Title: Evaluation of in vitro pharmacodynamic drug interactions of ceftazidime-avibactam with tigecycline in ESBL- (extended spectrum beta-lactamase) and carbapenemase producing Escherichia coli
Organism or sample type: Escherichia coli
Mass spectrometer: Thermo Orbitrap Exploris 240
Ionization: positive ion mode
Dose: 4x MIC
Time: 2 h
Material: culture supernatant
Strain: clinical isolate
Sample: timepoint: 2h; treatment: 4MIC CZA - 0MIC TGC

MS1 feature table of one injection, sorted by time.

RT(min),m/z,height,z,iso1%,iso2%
11.41,354.1148,5.4e5,-,-,-
11.41,374.1554,5.1e5,-,-,-
11.43,277.1268,6.9e5,-,-,-
11.43,408.2218,5.9e5,2,43,-
11.44,156.0766,7.3e5,-,-,-
11.46,476.2821,6.1e6,1,18,5
11.46,403.2295,4.8e6,1,17,-
11.46,261.1937,1.7e6,-,-,-
11.46,312.1663,7.9e5,1,13,-
11.46,402.2456,7.2e5,1,15,-
11.46,74.0599,6.9e5,-,-,-
11.46,600.2613,6.2e5,-,-,-
11.46,256.1423,5.5e5,-,-,-
11.47,356.1925,1.1e6,1,16,-
11.47,278.1528,1.1e6,1,13,-
11.50,166.0860,6.1e6,-,-,-
11.50,70.0650,4.1e6,-,-,-
11.50,72.0806,3.8e6,-,-,-
11.50,150.0581,3.6e6,-,-,-
11.50,485.2349,2.1e6,1,21,-
11.50,517.2246,8.7e5,1,20,-
11.50,376.1710,7.3e5,1,20,-
11.52,542.2561,1.7e6,1,27,-
11.52,472.2144,1.3e6,1,19,-
11.52,440.1659,9.0e5,1,26,-
11.52,129.1020,7.8e5,-,-,-
11.52,643.3518,7.3e5,1,31,-
11.52,632.3352,7.2e5,1,26,-
11.52,84.0806,5.3e5,-,-,-
11.52,802.8434,5.2e5,2,64,-
11.54,86.0963,6.0e6,-,-,-
11.54,282.1785,2.0e6,1,11,-
11.54,373.2442,8.6e5,1,19,-
11.54,541.3677,8.4e5,-,-,-
11.54,564.2379,7.0e5,-,-,-
11.54,296.1092,6.5e5,-,-,-
11.54,259.1289,5.3e5,-,-,-
11.55,242.1861,5.3e6,1,12,-
11.55,519.3858,4.5e6,1,25,4
11.55,261.1937,3.7e6,1,9,-
11.55,602.3246,1.5e6,1,24,-
11.55,86.0947,8.8e5,-,-,-
11.55,65.0496,7.7e5,-,-,-
11.57,147.1127,1.1e6,-,-,-
11.57,129.1021,8.7e5,-,-,-
11.58,597.3345,4.5e6,1,28,7
11.58,554.3037,1.6e6,1,27,-
11.58,294.1669,1.4e6,1,17,-
11.58,260.1847,1.1e6,-,-,-
11.58,260.2532,8.5e5,1,14,-
11.58,416.2612,6.3e5,1,32,-
11.58,260.1822,5.3e5,-,-,-
11.60,118.0861,4.4e6,-,-,-
11.60,72.0806,3.6e6,1,8,-
11.60,357.2493,1.5e6,1,18,-
11.60,379.2084,1.1e6,1,18,-
11.61,810.3611,2.4e6,1,46,16
11.61,248.1240,9.9e5,-,-,-
11.61,472.2872,5.6e5,1,34,-
11.63,205.0817,2.5e6,1,6,-
11.63,630.2717,8.8e5,1,36,-
11.64,250.1053,1.4e6,-,-,-
11.64,74.0599,1.0e6,-,-,-
11.64,352.0628,9.4e5,1,15,-
11.64,375.2344,8.3e5,1,13,-
11.64,287.0636,7.3e5,-,-,-
11.66,271.0897,4.8e6,1,10,-
11.66,375.2234,4.5e6,1,18,-
11.66,70.0650,3.7e6,-,-,-
11.66,148.0603,2.3e6,-,-,-
11.66,497.2083,1.8e6,1,23,-
11.67,504.2769,3.1e6,1,23,4
11.67,417.2452,2.5e6,1,20,-
11.67,184.0731,1.6e6,-,-,-
11.67,213.0868,8.3e5,-,-,-
11.67,481.1957,5.2e5,1,19,-
11.69,249.1449,2.5e6,2,29,-
11.69,497.2824,2.2e6,1,20,-
11.70,86.0963,4.8e6,-,-,-
11.70,350.1555,1.0e6,1,20,-
11.70,257.1606,9.7e5,2,26,-
11.70,189.1344,6.7e5,-,-,-
11.72,362.1555,1.9e6,1,18,-
11.72,346.2211,9.2e5,-,-,-
11.74,573.2506,9.5e5,1,25,-
11.74,189.0868,8.5e5,-,-,-
11.74,444.2812,6.4e5,1,24,-
11.75,295.0955,2.5e6,1,8,-
11.75,331.2336,1.8e6,1,19,-
11.75,376.1711,1.3e6,1,18,-
11.75,553.2904,1.1e6,2,61,-
11.75,294.7074,5.2e5,2,39,-
11.77,299.0999,6.3e6,1,9,-
11.77,471.2920,1.7e6,1,19,-
11.78,416.1595,1.9e6,1,19,8
11.78,544.3194,6.1e5,-,-,-
11.78,373.1715,5.6e5,1,25,-
11.80,88.0391,5.6e5,-,-,-
11.81,134.0446,2.5e6,1,5,-
11.81,156.0716,1.1e6,-,-,-
11.83,138.0580,6.5e5,-,-,-
11.84,72.0806,3.4e6,-,-,-
11.84,460.2508,6.8e5,-,-,-
11.84,295.1702,5.7e5,-,-,-
11.84,474.2915,5.6e5,-,-,-
11.84,156.0498,5.6e5,-,-,-
11.86,274.1766,9.5e5,-,-,-
11.86,526.2974,7.8e5,1,26,-
11.87,275.1842,2.1e6,1,11,-
11.87,115.0879,5.3e5,-,-,-
11.89,166.0860,6.0e6,-,-,-
11.89,294.1669,4.4e6,-,-,-
11.89,70.0638,9.5e5,-,-,-
11.89,253.1363,5.2e5,-,-,-
11.90,156.0798,2.3e6,1,11,43
11.92,163.0710,1.2e6,-,-,-
11.92,821.4247,7.3e5,-,-,-
11.92,95.0602,6.6e5,-,-,-
11.94,205.0816,4.3e6,1,7,-
11.94,235.1187,4.0e6,1,14,-
11.94,157.0735,2.5e6,1,7,-
11.94,156.0723,1.8e6,-,-,-
11.94,254.1266,8.7e5,1,18,-
11.94,187.0711,7.5e5,-,-,-
11.94,448.1821,5.9e5,-,-,-
11.94,407.2283,5.7e5,-,-,-
11.95,175.1439,2.3e6,-,-,-
11.97,411.2163,4.2e6,2,46,-
11.97,375.2345,1.0e6,-,-,-
11.97,333.2127,5.5e5,-,-,-
11.98,331.2335,1.2e6,1,18,-
11.98,498.3031,6.2e5,-,-,-
11.98,379.2005,6.0e5,-,-,-
12.00,469.2763,1.2e6,1,26,-
12.00,414.2707,9.9e5,1,23,-
12.00,228.1704,8.3e5,-,-,-
12.00,246.2353,6.0e5,-,-,-
12.01,491.3544,5.3e6,1,26,-
12.01,247.1783,3.9e6,1,6,-
12.01,129.1020,1.9e6,1,7,-
12.01,84.0790,1.1e6,-,-,-
12.01,513.3362,7.0e5,-,-,-
12.01,450.2453,5.4e5,1,19,-
12.03,84.0806,1.0e6,-,-,-
12.03,84.0800,7.7e5,-,-,-
12.03,61.5456,7.1e5,-,-,-
12.03,504.2480,5.3e5,-,-,-
12.04,362.1553,5.3e6,1,16,2
12.06,643.3395,1.9e6,1,27,5
12.06,532.2353,5.9e5,1,20,-
12.08,423.2233,1.3e6,1,20,-
12.08,479.2242,9.2e5,1,25,-
12.09,341.2179,1.9e6,1,19,-
12.11,259.0922,1.9e6,1,12,-
12.11,133.0315,9.5e5,-,-,-
12.11,187.0711,8.6e5,-,-,-
12.11,574.3185,5.2e5,1,35,-
12.12,166.0860,6.1e6,-,-,-
12.12,446.2604,1.2e6,-,-,-
12.14,226.0820,4.4e6,1,11,-
12.14,182.0922,1.0e6,1,10,-
12.14,180.0766,6.0e5,-,-,-
12.15,303.2023,5.9e6,1,13,-
12.15,136.5893,7.9e5,-,-,-
12.17,70.0650,4.1e6,-,-,-
12.17,528.2881,6.1e5,-,-,-
12.17,314.1819,5.6e5,2,35,-
12.17,425.2615,5.6e5,1,21,-
12.18,86.0962,6.3e6,-,-,-
12.18,118.0861,4.4e6,-,-,-
12.18,150.0581,3.5e6,-,-,-
12.18,120.0806,1.7e6,-,-,-
12.18,213.1345,9.4e5,2,27,-
12.18,586.3183,6.7e5,1,25,-
12.20,317.2179,4.1e6,1,17,-
12.20,328.1851,9.1e5,2,32,-
12.20,558.2509,8.8e5,1,27,-
12.20,497.2585,7.1e5,-,-,-
12.21,449.1873,7.6e5,1,16,-
12.21,193.0817,6.4e5,-,-,-
12.21,333.1918,5.7e5,-,-,-
12.23,664.1151,5.4e5,-,-,-
12.25,373.1713,1.2e6,-,-,-
12.26,274.1793,3.0e6,1,9,-
12.26,436.2078,2.2e6,2,40,-
12.26,274.2468,5.6e5,-,-,-
12.29,275.1842,6.6e6,1,8,-
12.29,547.3665,3.7e6,1,23,-
12.29,400.2299,3.6e6,1,15,-
12.29,217.0817,2.1e6,1,10,-
12.29,72.0794,1.1e6,-,-,-
12.29,68.5472,8.2e5,-,-,-
12.29,296.1686,6.5e5,-,-,-
12.29,234.1083,6.0e5,-,-,-
12.29,361.2190,5.5e5,-,-,-
12.29,175.1188,5.3e5,-,-,-
12.31,148.0602,9.7e5,-,-,-
12.31,257.0744,7.1e5,-,-,-
12.34,322.1868,5.5e6,1,16,-
12.34,561.7796,8.3e5,-,-,-
